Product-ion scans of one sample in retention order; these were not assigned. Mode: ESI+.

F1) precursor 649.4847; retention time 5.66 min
109.101 41
247.128 76
261.141 41
297.152 42
317.205 121
318.216 76
335.216 89
336.226 140
339.188 81
339.250 999
340.252 145
341.257 49
359.214 49
361.237 46
369.186 42
379.184 42
380.275 90
381.275 77
393.249 50
439.258 67
647.271 91

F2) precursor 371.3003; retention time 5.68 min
132.040 83
142.069 57
143.067 52
157.074 51
159.086 153
160.073 467
160.095 83
161.074 55
175.060 55
177.102 301
178.100 78
197.079 53
275.232 57
293.208 999
294.208 185
299.154 62
310.188 52
333.184 61
338.208 53
339.080 61
354.266 67
369.195 71

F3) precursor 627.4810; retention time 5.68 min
191.068 40
207.100 44
293.205 60
311.163 85
317.207 999
318.211 89
319.215 66
333.170 40
339.249 150
340.195 41
340.254 65
351.183 52
352.186 75
356.250 49
357.201 98
358.206 54
361.232 175
369.191 48
393.281 40
471.346 57

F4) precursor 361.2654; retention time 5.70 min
91.054 217
105.070 250
122.094 236
135.078 226
151.109 226
155.038 226
181.031 250
207.094 226
227.140 236
247.128 217
249.145 288
256.079 288
263.157 438
266.109 217
269.146 217
279.141 231
279.191 688
293.205 999
294.218 330
295.289 240
341.720 226
359.217 622

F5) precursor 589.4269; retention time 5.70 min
277.218 59
279.191 105
293.206 41
317.208 999
318.211 218
319.213 47
335.216 46

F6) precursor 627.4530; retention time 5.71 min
283.158 43
293.204 57
313.241 41
315.182 53
317.207 999
318.210 120
319.217 50
335.220 51
339.250 184
340.252 43
355.219 46
356.228 61
357.199 166
359.213 74
360.216 52
361.232 511
376.269 43
603.400 46

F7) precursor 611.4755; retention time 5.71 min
301.174 63
317.208 266
318.211 54
339.250 999
340.252 299

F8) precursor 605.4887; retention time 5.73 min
207.099 215
247.130 60
293.209 454
294.212 85
317.208 71
335.220 413
336.222 143
337.226 40
339.250 999
340.254 122

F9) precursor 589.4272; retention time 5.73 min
151.114 47
159.116 52
207.097 107
208.103 49
225.081 52
230.131 47
235.202 54
278.713 53
279.192 410
280.193 104
293.208 106
295.231 69
317.208 999
318.212 225
321.239 57
329.679 48
335.216 106
336.224 66
351.185 99
369.187 62
586.852 54
587.507 51

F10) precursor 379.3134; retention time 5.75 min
129.067 695
137.028 440
151.151 440
189.111 432
206.115 456
209.086 456
209.126 408
222.121 392
263.129 496
278.225 472
279.202 919
280.197 536
295.157 999
301.171 632
303.092 432
313.176 807
324.154 392
324.218 432
325.215 408
330.236 440
333.124 400
341.215 392

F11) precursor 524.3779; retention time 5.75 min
105.082 156
160.089 162
185.102 168
207.172 380
225.185 162
248.149 159
257.156 156
327.195 233
340.163 177
359.248 286
382.232 999
382.324 168
383.238 346
384.238 177
388.699 212
443.152 255
454.716 156
483.142 159
506.325 843
507.325 507
521.265 156
522.407 262

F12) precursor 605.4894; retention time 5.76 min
207.101 133
247.126 58
279.196 46
293.208 300
317.209 74
332.255 152
333.266 68
335.221 217
336.227 64
339.250 999
340.254 73
354.235 48
363.247 43
589.374 42
603.399 45

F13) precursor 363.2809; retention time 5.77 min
293.206 124
361.158 44
361.235 999

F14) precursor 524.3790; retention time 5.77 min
170.102 49
183.112 50
252.162 51
347.186 52
356.268 48
359.242 54
366.199 63
381.230 58
382.235 796
383.239 238
384.245 50
385.243 73
443.143 120
444.142 59
450.297 79
451.299 78
476.308 54
506.324 999
507.326 304
508.334 60
522.345 49
522.411 60

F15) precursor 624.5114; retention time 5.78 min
107.084 42
121.066 59
133.069 44
210.149 43
293.208 510
306.161 41
313.165 60
332.226 42
332.252 98
334.233 42
346.208 50
354.240 999
355.244 351
356.247 76
357.203 119
371.155 46
377.177 41
443.126 53
534.756 42

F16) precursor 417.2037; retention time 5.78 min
234.129 74
243.063 85
267.027 89
275.071 76
293.042 77
299.123 125
317.076 74
317.207 157
318.212 88
319.097 156
321.111 395
329.083 107
331.057 122
339.254 95
347.089 682
361.107 133
362.116 91
377.175 406
383.263 115
389.179 200
403.154 999
415.258 79

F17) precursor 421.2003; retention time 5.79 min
247.100 44
293.042 78
299.129 66
321.110 220
347.089 253
348.092 73
377.175 473
378.178 112
379.180 42
403.153 999
404.157 249
405.161 72

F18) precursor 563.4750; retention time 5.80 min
293.208 999
294.209 207
295.212 117
396.241 47
404.152 49
525.149 46

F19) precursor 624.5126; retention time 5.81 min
293.207 567
294.209 92
295.210 50
332.257 162
333.174 47
339.252 54
354.239 999
355.242 169
356.246 44
357.204 54
357.267 45
359.223 63

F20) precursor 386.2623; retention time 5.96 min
120.089 638
121.016 638
131.082 638
135.037 638
190.082 986
235.092 638
247.243 708
249.914 666
254.118 791
261.109 777
267.214 791
289.171 638
293.143 638
301.175 694
322.204 680
323.108 680
332.141 638
359.272 666
362.303 999
371.200 694
377.155 680
384.257 694

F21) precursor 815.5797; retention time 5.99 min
151.114 928
154.091 785
165.110 963
181.098 785
184.074 838
201.122 785
204.010 821
215.996 910
267.149 838
325.121 838
339.240 945
371.181 803
389.220 910
397.295 803
398.286 767
423.200 821
475.900 785
488.289 999
496.258 892
499.788 838
614.096 892
650.227 856

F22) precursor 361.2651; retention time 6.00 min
80.934 328
105.070 438
121.104 438
122.073 321
149.062 315
149.135 308
190.094 424
192.105 328
193.118 315
219.097 814
231.140 369
247.175 342
283.226 506
294.193 321
302.212 363
306.304 356
313.125 383
341.204 595
346.307 315
359.178 500
359.218 999
359.268 335

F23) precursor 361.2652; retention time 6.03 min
109.066 215
144.150 211
152.819 207
175.110 200
180.990 188
185.140 192
190.095 588
212.965 223
226.109 196
231.096 430
232.109 192
247.025 196
249.144 277
250.225 196
271.833 200
286.313 211
293.231 196
322.225 204
340.229 196
359.180 615
359.217 999
359.314 230

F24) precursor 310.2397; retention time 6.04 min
47.067 832
101.002 733
132.984 683
133.099 783
149.023 649
151.083 699
166.080 666
190.171 766
196.055 849
199.042 816
200.854 733
202.014 683
202.108 633
233.235 633
239.167 633
240.267 633
271.269 783
278.145 699
283.092 716
285.232 683
291.274 999
295.269 733

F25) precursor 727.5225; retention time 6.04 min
107.965 188
117.069 221
161.092 184
281.247 192
327.216 192
362.125 213
362.238 205
367.182 188
386.229 192
388.203 835
389.197 250
391.199 319
393.140 229
393.247 192
400.222 205
409.246 999
438.073 192
566.204 205
641.360 209
654.283 192
678.894 188
683.089 209

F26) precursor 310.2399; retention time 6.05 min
121.099 768
137.016 768
146.074 980
163.078 845
183.015 749
197.123 864
205.080 711
207.206 787
221.105 999
237.177 768
249.188 807
253.075 749
256.917 845
267.133 903
267.204 730
291.153 903
291.275 768
308.159 884
308.215 903

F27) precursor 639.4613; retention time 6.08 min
163.073 171
163.116 171
196.013 168
200.166 164
215.087 157
220.933 222
227.143 157
265.153 171
277.223 168
301.171 205
304.138 161
309.149 161
310.208 188
320.235 168
361.230 999
362.234 304
382.225 178
386.239 157
403.217 161
493.200 175
562.771 175
624.837 198

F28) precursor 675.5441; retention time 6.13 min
247.207 95
251.131 874
269.142 999
270.145 108
287.151 422
310.180 97
325.132 106
339.250 98
340.258 131
361.234 195
362.239 138
363.254 109
392.265 98
393.117 125
394.164 109
394.254 103
463.308 549
464.314 205
465.305 147
481.318 547
482.321 97
673.386 97

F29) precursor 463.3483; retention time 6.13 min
111.116 105
139.112 99
161.084 99
209.077 173
213.184 125
228.097 99
233.188 103
251.129 674
252.133 232
269.142 999
270.146 164
287.154 491
320.727 99
338.238 97
347.758 103
407.210 101
407.251 158
411.234 109
421.274 129
429.247 125
461.115 111
461.288 220

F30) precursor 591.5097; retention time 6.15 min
221.084 94
307.223 999
308.227 172
309.109 125
351.122 44
352.119 52
361.233 71
369.133 259
370.133 85

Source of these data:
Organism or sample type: Cyanobacteria
MS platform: maXis
Study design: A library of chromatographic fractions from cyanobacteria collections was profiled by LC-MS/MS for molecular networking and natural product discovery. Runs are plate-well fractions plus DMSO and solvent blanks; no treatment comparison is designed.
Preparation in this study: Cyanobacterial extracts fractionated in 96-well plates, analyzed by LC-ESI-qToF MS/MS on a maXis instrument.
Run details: method: LC-ESI-qToF MS/MS, maXis
Data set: Cyanobacteria
